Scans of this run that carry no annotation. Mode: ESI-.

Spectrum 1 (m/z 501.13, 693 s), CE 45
105.45 31
107.06 29
107.84 28
111.73 30
116.04 29
141.94 30
143.00 30
144.27 32
176.35 28
196.55 32
198.06 27
229.86 31
477.78 29
501.14 100

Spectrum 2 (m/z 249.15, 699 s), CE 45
110.73 97
122.21 100
132.92 89
216.32 83
220.16 81
225.48 82
230.96 85

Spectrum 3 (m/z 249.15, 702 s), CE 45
101.38 38
101.65 37
104.51 34
148.64 34
160.90 39
188.27 35
205.92 39
249.15 100

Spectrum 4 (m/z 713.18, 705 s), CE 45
101.02 40
102.48 33
106.45 38
113.90 32
122.32 33
123.56 31
125.79 32
134.73 37
140.84 31
146.52 34
156.66 39
188.17 42
215.37 39
222.29 36
224.31 43
224.39 36
229.87 33
273.14 35
301.01 43
311.42 34
374.16 34
434.17 43
524.78 44
528.86 33
608.76 36
713.02 41
713.18 100

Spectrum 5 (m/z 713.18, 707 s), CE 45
109.19 28
109.58 24
113.64 23
116.07 26
119.12 29
184.29 29
201.40 24
215.30 32
219.75 26
225.84 31
238.05 32
241.33 28
256.04 33
279.48 29
302.15 30
498.87 28
535.52 26
653.94 30
669.19 43
713.18 100

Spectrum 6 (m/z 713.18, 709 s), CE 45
110.45 33
131.27 38
144.65 35
158.46 38
175.69 32
202.70 36
210.58 33
257.89 35
277.40 29
291.79 37
370.28 32
371.74 36
422.08 34
445.65 32
713.18 100

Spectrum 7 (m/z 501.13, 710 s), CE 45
142.04 37
155.53 37
156.18 39
160.92 36
161.98 36
168.89 37
334.59 30
334.61 30
338.79 34
349.99 34
350.96 35
400.94 34
501.14 100

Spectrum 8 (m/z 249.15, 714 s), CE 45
105.25 87
109.45 89
118.38 95
138.75 90
138.94 100
157.28 99
159.85 90
201.82 88
201.92 81
208.78 77

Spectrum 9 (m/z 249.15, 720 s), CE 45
102.78 80
138.89 97
158.48 100
189.40 95
205.08 99
225.85 98
229.76 80

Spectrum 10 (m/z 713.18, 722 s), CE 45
102.00 29
108.08 23
140.94 24
160.52 34
164.27 29
171.13 26
203.47 31
211.51 29
347.39 30
418.11 27
429.25 31
464.55 25
484.24 34
669.19 39
713.18 100

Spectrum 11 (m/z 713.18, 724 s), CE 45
116.28 23
118.32 20
142.19 21
157.34 22
163.17 21
251.86 28
276.36 26
348.99 23
409.77 28
412.99 24
514.54 21
557.19 24
669.19 38
713.18 100

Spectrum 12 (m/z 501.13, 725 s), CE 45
100.62 25
104.04 32
116.49 23
117.73 25
117.84 26
124.08 29
151.71 21
188.50 25
201.50 29
204.22 23
208.80 30
212.09 25
217.08 22
232.62 28
235.10 27
278.51 23
386.71 25
416.24 21
476.67 27
501.13 100
501.34 25

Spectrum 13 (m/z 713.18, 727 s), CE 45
113.73 20
120.40 20
123.79 18
145.79 22
154.21 19
175.16 24
178.90 21
187.88 21
241.67 20
254.84 20
275.19 22
349.96 21
360.84 22
461.18 22
500.78 22
507.22 23
637.02 20
669.20 35
696.88 19
713.18 100

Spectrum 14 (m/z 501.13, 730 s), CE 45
108.30 24
117.12 27
121.18 31
121.75 26
151.47 26
179.92 24
189.58 28
206.39 27
319.81 29
327.35 27
383.42 26
472.88 26
501.13 100

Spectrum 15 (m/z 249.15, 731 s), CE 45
149.92 71
151.14 65
151.22 56
198.66 80
210.41 83
242.81 62
245.12 57
249.15 100

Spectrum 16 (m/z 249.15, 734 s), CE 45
166.61 92
198.46 84
228.53 82
229.80 100

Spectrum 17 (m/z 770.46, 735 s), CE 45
100.72 35
101.06 35
101.41 35
106.62 42
141.74 36
164.08 38
176.13 34
237.86 45
252.03 39
432.32 48
462.14 41
477.83 37
513.32 39
581.93 35
734.22 35
770.47 100

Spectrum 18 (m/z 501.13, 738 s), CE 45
107.83 21
121.75 24
157.77 18
173.46 21
173.54 21
178.55 21
210.66 20
214.08 21
239.14 20
247.52 20
314.07 23
388.84 24
395.23 19
397.63 25
501.13 100

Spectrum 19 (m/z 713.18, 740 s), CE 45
110.78 21
113.62 20
144.96 23
148.04 21
167.10 20
179.36 22
191.16 20
237.64 21
313.52 22
329.85 19
331.03 23
348.92 21
437.30 24
479.93 24
514.68 22
552.28 21
563.57 20
655.25 30
669.19 33
675.82 20
713.18 100

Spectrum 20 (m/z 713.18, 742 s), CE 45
101.02 19
118.75 23
119.16 18
120.32 19
132.68 21
149.28 19
183.60 18
197.38 19
220.83 20
222.21 18
231.80 21
283.84 18
316.42 21
402.12 20
454.60 18
490.98 17
590.79 19
645.76 19
713.18 100

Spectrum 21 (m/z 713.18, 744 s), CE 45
110.12 19
111.26 27
114.48 23
116.60 21
136.62 20
155.53 23
166.34 23
181.86 21
187.99 20
188.45 21
220.98 25
222.08 21
305.43 21
353.87 26
357.88 20
362.76 23
400.47 22
484.87 21
580.06 25
629.01 25
635.60 22
669.18 34
713.18 100

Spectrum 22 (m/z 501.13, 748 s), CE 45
105.64 22
106.14 20
116.87 19
119.07 20
142.78 19
181.59 19
182.37 19
230.05 19
230.49 19
294.82 24
361.51 20
402.50 21
414.39 21
449.20 20
470.34 22
501.13 100

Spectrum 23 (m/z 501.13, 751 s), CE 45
101.73 35
105.83 39
107.24 34
124.20 30
142.70 33
146.72 34
163.68 34
183.71 33
252.70 33
478.20 38
501.13 100

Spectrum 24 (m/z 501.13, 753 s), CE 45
106.12 20
106.19 21
110.28 20
113.28 21
117.15 19
119.68 20
119.97 23
155.37 25
172.15 19
172.91 20
175.12 24
337.22 19
409.97 24
423.15 23
445.27 23
501.13 100

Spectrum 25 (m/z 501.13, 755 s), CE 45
109.66 25
113.59 24
113.75 23
137.47 25
146.10 27
169.37 23
185.85 27
217.48 22
279.06 24
327.94 27
379.64 26
475.69 30
501.14 100

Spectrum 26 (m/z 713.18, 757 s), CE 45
118.97 16
134.38 16
151.38 14
180.95 15
186.07 15
217.86 19
228.00 17
263.25 16
323.73 16
323.84 15
344.19 17
468.13 16
608.76 14
649.14 14
669.18 37
687.23 17
713.18 100

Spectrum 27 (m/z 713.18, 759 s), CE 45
100.64 18
108.16 19
109.39 16
109.66 16
185.95 16
210.12 19
245.92 19
377.57 20
381.15 17
450.79 21
537.12 19
669.19 36
687.96 19
713.18 100

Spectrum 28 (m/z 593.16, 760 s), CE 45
102.44 44
112.00 50
123.84 43
128.55 40
157.23 39
173.25 37
173.26 38
197.74 51
209.84 57
219.73 40
282.99 43
318.98 47
348.05 52
535.56 41
593.16 100

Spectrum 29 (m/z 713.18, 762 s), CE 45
104.33 17
108.87 17
109.63 19
113.12 17
117.74 15
190.04 18
193.59 17
208.78 17
227.63 17
334.60 16
375.97 17
400.66 18
404.20 16
424.64 15
495.26 19
517.09 16
632.11 21
669.19 41
670.20 23
713.18 100

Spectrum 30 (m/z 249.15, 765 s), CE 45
113.38 73
115.99 89
139.72 81
141.37 67
143.15 100
146.98 80
155.35 88
159.32 83
176.82 83
212.83 92

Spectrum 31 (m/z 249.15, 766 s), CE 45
123.68 89
124.29 76
130.70 75
134.12 100
162.46 84
174.79 79
175.85 78

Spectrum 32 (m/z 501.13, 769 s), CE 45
106.87 43
119.06 46
121.74 37
127.86 40
128.56 45
133.73 39
140.19 38
140.76 41
154.25 41
181.03 44
188.29 37
195.40 38
239.43 33
240.73 35
469.13 39
501.14 100

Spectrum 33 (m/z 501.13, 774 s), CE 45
113.33 30
113.78 28
121.76 37
152.02 29
162.91 34
197.40 28
204.16 30
205.74 27
269.89 39
354.87 28
384.40 30
398.58 34
410.49 32
449.07 30
501.14 100

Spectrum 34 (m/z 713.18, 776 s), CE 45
101.32 23
104.94 20
105.88 24
106.33 25
126.46 23
133.38 25
157.25 21
159.80 23
180.51 23
184.24 25
220.33 24
364.06 22
584.14 23
669.19 52
713.18 100

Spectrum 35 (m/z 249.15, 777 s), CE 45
107.98 67
115.46 100
120.47 71
121.56 69
125.82 77
133.83 70
136.16 74
142.47 66
154.69 73
223.51 75
231.98 81

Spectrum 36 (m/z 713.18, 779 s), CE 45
103.00 14
106.86 16
142.40 15
181.57 14
210.58 15
279.50 14
483.34 16
669.18 42
713.18 100

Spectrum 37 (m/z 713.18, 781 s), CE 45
100.12 17
115.34 18
121.31 16
148.40 18
150.68 21
155.55 19
159.08 18
162.81 16
184.40 18
193.13 23
201.83 19
238.11 19
250.51 18
279.65 18
406.73 22
594.13 18
666.92 19
669.19 34
713.18 100

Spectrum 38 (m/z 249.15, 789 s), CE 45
100.43 78
110.74 90
113.12 86
124.89 94
127.19 78
130.79 83
168.80 100
181.63 84
182.45 78
183.97 79
199.80 84
206.42 86
210.90 87
237.36 85

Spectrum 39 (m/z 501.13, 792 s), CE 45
102.99 24
108.47 27
111.56 25
123.68 25
125.05 24
146.46 25
164.65 29
168.86 24
211.33 26
306.15 22
315.99 21
417.76 25
501.13 100

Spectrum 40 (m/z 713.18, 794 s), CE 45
109.11 18
126.70 18
151.27 17
163.94 17
183.63 14
217.37 16
237.09 18
243.64 18
267.44 18
465.45 15
669.18 41
683.86 15
713.18 100

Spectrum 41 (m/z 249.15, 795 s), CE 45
102.11 86
134.27 100
140.55 79
143.27 78
157.98 82
167.54 87
192.27 86
194.30 84
212.35 94
233.03 93
244.34 85

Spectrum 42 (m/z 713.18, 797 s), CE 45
104.09 17
104.69 15
115.68 16
122.65 19
124.52 18
126.12 17
138.48 20
141.35 23
152.70 17
198.16 18
204.73 16
207.25 20
243.24 20
267.06 18
334.55 16
471.98 18
480.50 15
526.57 21
534.21 19
539.34 17
669.19 32
670.20 22
711.45 19
713.18 100

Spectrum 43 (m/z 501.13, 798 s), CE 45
104.64 26
112.84 28
132.81 31
149.13 25
197.81 27
211.80 31
246.45 22
302.31 25
350.24 24
501.13 100

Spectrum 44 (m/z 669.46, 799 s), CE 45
103.41 70
130.52 83
155.18 64
177.55 97
227.64 70
264.71 65
271.08 67
307.08 82
309.54 100
310.15 67
312.36 73
318.92 73
326.36 62
337.28 74
367.19 66
371.40 84
437.45 79
476.74 66
535.84 63
556.34 67
625.27 93
638.11 67

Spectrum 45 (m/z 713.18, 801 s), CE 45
102.19 17
104.60 20
107.99 17
113.68 16
113.82 18
120.98 19
121.60 20
135.61 18
149.38 18
158.21 19
191.04 19
231.95 21
248.78 24
301.77 18
320.27 21
366.98 23
371.55 20
386.70 22
467.57 19
669.19 49
670.19 21
713.18 100

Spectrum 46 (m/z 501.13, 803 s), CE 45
101.27 24
108.12 26
119.78 25
130.57 24
185.77 26
190.67 24
229.20 28
238.11 26
259.92 22
369.01 28
376.29 22
498.75 30
501.13 100

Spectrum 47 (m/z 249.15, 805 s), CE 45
121.33 79
129.47 100
210.51 76
223.78 77
225.45 90
242.12 94
244.18 74

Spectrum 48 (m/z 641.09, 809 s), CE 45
106.13 63
106.68 61
111.46 60
115.45 62
129.09 69
149.68 67
167.26 61
237.31 71
241.41 66
331.93 62
339.03 59
359.08 76
543.06 61
641.08 100

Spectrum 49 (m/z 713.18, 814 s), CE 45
103.57 22
108.95 15
114.16 15
115.13 14
131.90 15
138.15 15
174.78 16
208.58 15
210.10 15
249.60 15
274.05 14
274.45 17
289.14 14
376.17 15
380.63 13
424.43 14
431.23 15
585.56 19
585.68 15
620.55 16
647.72 16
713.18 100

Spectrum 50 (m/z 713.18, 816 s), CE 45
101.53 24
102.76 28
104.01 23
115.80 27
116.13 30
123.26 29
124.82 24
127.45 26
135.37 32
176.39 26
193.44 29
248.50 28
324.97 26
358.50 29
577.53 28
669.19 74
670.19 31
713.18 100

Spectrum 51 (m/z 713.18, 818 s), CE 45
105.91 27
108.09 23
115.53 21
117.53 20
124.95 21
126.36 20
135.59 19
138.47 19
150.46 19
197.78 19
208.34 24
219.34 20
246.51 18
276.81 23
375.37 24
427.32 21
513.49 21
531.78 21
617.94 19
669.20 27
713.18 100

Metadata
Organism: Hevea guianensis
MS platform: Thermo LTQ XL
Method: negative mode, reversed phase C18
Material: latex
Sample: chromatography: Reversed phase; CERI L-column3 C18 Metal-Free column (100 x 2mm, 2µm)
Project: Comprehensive lipidomic analysis of six Hevea species and varieties related to latex biosynthesis
Accession: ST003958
